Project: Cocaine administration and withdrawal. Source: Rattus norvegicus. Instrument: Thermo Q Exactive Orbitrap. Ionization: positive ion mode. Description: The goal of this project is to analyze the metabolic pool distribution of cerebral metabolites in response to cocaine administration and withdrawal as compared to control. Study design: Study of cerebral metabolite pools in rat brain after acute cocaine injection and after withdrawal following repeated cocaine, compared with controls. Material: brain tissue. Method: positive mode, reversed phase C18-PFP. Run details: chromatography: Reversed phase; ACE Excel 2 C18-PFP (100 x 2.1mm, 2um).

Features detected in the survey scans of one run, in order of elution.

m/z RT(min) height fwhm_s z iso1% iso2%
665.5 4.14 1.2e5 2 1 32 -
173.0 4.14 9.1e4 39 - - -
346.3 4.14 5.8e4 2 - - -
943.0 4.14 4.9e4 3 - - -
347.3 4.14 3.5e4 3 - - -
298.2 4.15 5.9e4 3 - - -
315.1 4.15 5.8e4 3 - - -
444.0 4.15 5.7e4 2 - - -
299.3 4.15 4.5e4 3 - - -
438.4 4.15 3.6e4 3 - - -
450.4 4.15 3.5e4 4 - - -
445.0 4.15 3.3e4 4 - - -
658.6 4.15 3.1e4 4 1 35 -
656.8 4.15 3.0e4 4 - - -
735.2 4.15 2.9e4 4 - - -
921.8 4.15 5.7e4 3 - - -
451.1 4.15 3.8e4 4 - - -
316.1 4.15 3.3e4 4 - - -
268.8 4.15 3.0e4 6 - - -
996.1 4.16 6.0e4 3 - - -
969.2 4.16 4.6e4 4 - - -
962.7 4.16 3.4e4 8 - - -
854.3 4.16 2.9e4 5 - - -
995.7 4.17 9.7e4 2 - - -
810.6 4.17 7.6e4 2 - - -
466.2 4.17 6.9e4 3 - - -
688.1 4.17 6.3e4 4 1 33 -
224.1 4.17 6.2e4 3 - - -
969.7 4.17 5.5e4 4 1 37 -
458.7 4.17 5.2e4 3 - - -
452.8 4.17 4.9e4 3 - - -
805.7 4.17 4.9e4 4 - - -
447.5 4.17 4.8e4 4 - - -
925.8 4.17 4.7e4 4 - - -
884.3 4.17 4.5e4 4 - - -
933.1 4.17 3.3e4 2 - - -
877.3 4.17 3.2e4 6 - - -
957.5 4.17 2.9e4 4 - - -
906.6 4.17 2.9e4 3 - - -
922.4 4.17 2.8e4 3 - - -
947.6 4.17 2.8e4 4 - - -
679.0 4.17 2.8e4 2 - - -
687.5 4.18 1.3e5 2 - - -
933.8 4.18 1.0e5 3 - - -
811.2 4.18 9.0e4 3 1 40 -
884.9 4.18 7.2e4 3 1 34 -
938.5 4.18 6.1e4 4 - - -
806.5 4.18 5.3e4 2 1 32 -
961.0 4.18 5.2e4 3 1 51 -
447.1 4.18 4.8e4 4 - - -
928.6 4.18 4.5e4 3 1 37 -
882.3 4.18 4.3e4 4 - - -
871.2 4.18 4.1e4 3 - - -
852.5 4.18 3.7e4 2 - - -
971.7 4.18 3.7e4 4 - - -
879.2 4.18 3.7e4 6 - - -
973.5 4.18 3.7e4 3 - - -
949.1 4.18 3.6e4 3 - - -
967.3 4.18 3.4e4 3 - - -
814.4 4.18 3.3e4 3 - - -
789.9 4.18 3.1e4 4 - - -
948.1 4.18 3.0e4 3 - - -
453.4 4.18 3.0e4 4 - - -
951.0 4.18 2.8e4 4 - - -
939.7 4.18 9.2e4 4 1 72 -
806.2 4.18 4.6e4 4 - - -
841.6 4.18 4.4e4 2 - - -
968.5 4.18 4.1e4 4 - - -
802.1 4.18 3.6e4 5 - - -
853.2 4.18 3.3e4 5 - - -
939.1 4.19 1.0e5 3 - - -
951.7 4.19 3.7e4 4 - - -
474.4 4.19 3.3e4 3 - - -
709.5 4.20 1.1e5 2 1 36 -
932.7 4.20 9.9e4 3 - - -
870.2 4.20 9.2e4 4 - - -
480.9 4.20 8.0e4 2 - - -
467.8 4.20 7.1e4 3 - - -
286.3 4.20 5.4e4 4 - - -
955.3 4.20 4.9e4 4 - - -
462.1 4.20 4.5e4 3 1 24 -
294.2 4.20 4.4e4 3 - - -
711.7 4.20 3.9e4 4 - - -
952.1 4.20 3.8e4 5 1 64 -
779.9 4.20 3.5e4 4 - - -
937.6 4.20 2.9e4 4 - - -
287.3 4.20 2.8e4 6 - - -
932.2 4.21 7.1e4 3 - - -
864.4 4.21 6.3e4 2 1 73 -
473.4 4.21 5.5e4 3 - - -
330.1 4.21 4.3e4 2 - - -
479.8 4.21 4.0e4 3 - - -
712.6 4.21 3.7e4 3 - - -
701.4 4.21 3.5e4 2 - - -
462.3 4.21 3.4e4 4 1 31 -
950.2 4.21 4.2e4 2 - - -
733.9 4.21 2.9e4 3 - - -
913.9 4.21 2.9e4 6 - - -
999.4 4.22 1.1e5 3 - - -
731.6 4.22 1.1e5 2 - - -
482.4 4.22 6.5e4 2 - - -
495.4 4.22 5.8e4 2 - - -
489.0 4.22 5.3e4 3 1 37 -
391.0 4.22 3.9e4 3 - - -
476.0 4.22 2.9e4 3 - - -
487.8 4.24 4.5e4 4 - - -
944.4 4.24 3.6e4 5 - - -
476.5 4.24 3.0e4 3 - - -
204.9 4.24 9.8e4 17 - - -
497.1 4.24 7.4e4 4 - - -
491.3 4.24 5.9e4 2 1 27 -
765.6 4.24 5.7e4 4 - - -
820.5 4.24 5.3e4 2 - - -
502.4 4.24 3.1e4 3 - - -
753.5 4.25 9.7e4 2 1 33 22
510.3 4.25 9.5e4 2 - - -
502.9 4.25 7.0e4 3 - - -
503.9 4.25 3.9e4 3 - - -
868.5 4.25 3.8e4 8 - - -
888.6 4.25 3.5e4 3 1 34 -
784.2 4.25 3.0e4 3 - - -
833.3 4.25 2.8e4 4 - - -
917.2 4.26 1.3e5 3 - - -
368.3 4.26 3.6e4 8 - - -
789.5 4.26 3.5e4 3 1 39 -
760.3 4.26 3.2e4 2 - - -
781.1 4.26 3.0e4 4 1 63 -
919.5 4.26 5.4e4 4 - - -
776.1 4.26 4.1e4 2 - - -
518.6 4.26 4.0e4 4 - - -
979.0 4.27 1.1e5 4 - - -
987.6 4.27 9.0e4 3 - - -
506.2 4.27 8.5e4 3 - - -
511.8 4.27 8.0e4 3 1 21 -
518.2 4.27 5.1e4 3 1 42 -
517.3 4.27 5.0e4 3 - - -
994.8 4.27 4.5e4 4 - - -
775.2 4.27 4.4e4 2 - - -
997.3 4.27 4.2e4 4 - - -
976.2 4.27 3.7e4 2 - - -
324.1 4.27 3.7e4 3 - - -
773.8 4.27 3.1e4 4 - - -
999.2 4.27 2.8e4 4 - - -
985.8 4.28 1.0e5 2 1 90 -
984.8 4.28 8.6e4 3 - - -
307.2 4.28 7.3e4 2 - - -
980.4 4.28 6.7e4 3 1 73 -
842.2 4.28 6.6e4 3 - - -
840.8 4.28 6.3e4 4 - - -
992.1 4.28 5.4e4 3 1 90 -
329.4 4.28 3.7e4 3 - - -
971.2 4.28 3.5e4 9 - - -
526.4 4.29 9.6e4 1 - - -
539.6 4.29 6.5e4 3 - - -
797.7 4.29 6.0e4 3 - - -
520.7 4.29 5.3e4 3 - - -
983.2 4.29 4.4e4 3 - - -
782.4 4.29 4.3e4 2 - - -
996.4 4.29 4.2e4 3 - - -
323.7 4.29 4.0e4 2 - - -
981.9 4.29 3.6e4 4 - - -
832.6 4.29 3.1e4 2 1 82 -
533.9 4.29 3.1e4 2 - - -
532.1 4.30 7.7e4 3 - - -
533.0 4.30 4.5e4 4 - - -
998.4 4.30 4.4e4 3 - - -
900.6 4.30 4.1e4 2 - - -
910.5 4.30 3.7e4 8 - - -
537.1 4.30 3.2e4 4 - - -
394.3 4.30 4.7e4 3 1 43 19
934.5 4.30 3.8e4 2 - - -
829.2 4.30 3.8e4 2 - - -
790.9 4.30 3.8e4 2 - - -
783.7 4.30 3.5e4 3 - - -
554.2 4.31 1.1e5 2 - - -
541.2 4.31 9.0e4 2 - - -
546.7 4.31 6.7e4 3 - - -
788.0 4.31 6.1e4 2 - - -
868.8 4.31 5.7e4 3 - - -
881.2 4.31 5.5e4 3 - - -
964.3 4.31 5.0e4 5 - - -
819.7 4.31 4.6e4 2 1 47 -
982.6 4.31 3.9e4 2 - - -
945.6 4.31 3.2e4 3 - - -
898.0 4.31 3.1e4 2 - - -
989.2 4.32 6.6e4 6 - - -
924.3 4.32 6.0e4 4 - - -
547.7 4.32 5.1e4 2 1 50 -
861.0 4.32 3.0e4 4 - - -
885.4 4.33 1.0e5 3 - - -
847.8 4.33 6.8e4 6 - - -
956.7 4.33 6.0e4 3 1 85 -
760.3 4.33 5.9e4 3 - - -
958.9 4.33 5.8e4 5 - - -
912.4 4.33 5.6e4 3 - - -
569.4 4.33 3.4e4 4 - - -
979.9 4.33 1.1e5 2 - - -
953.9 4.33 7.7e4 4 - - -
940.3 4.33 7.6e4 2 1 88 -
760.9 4.33 6.7e4 4 - - -
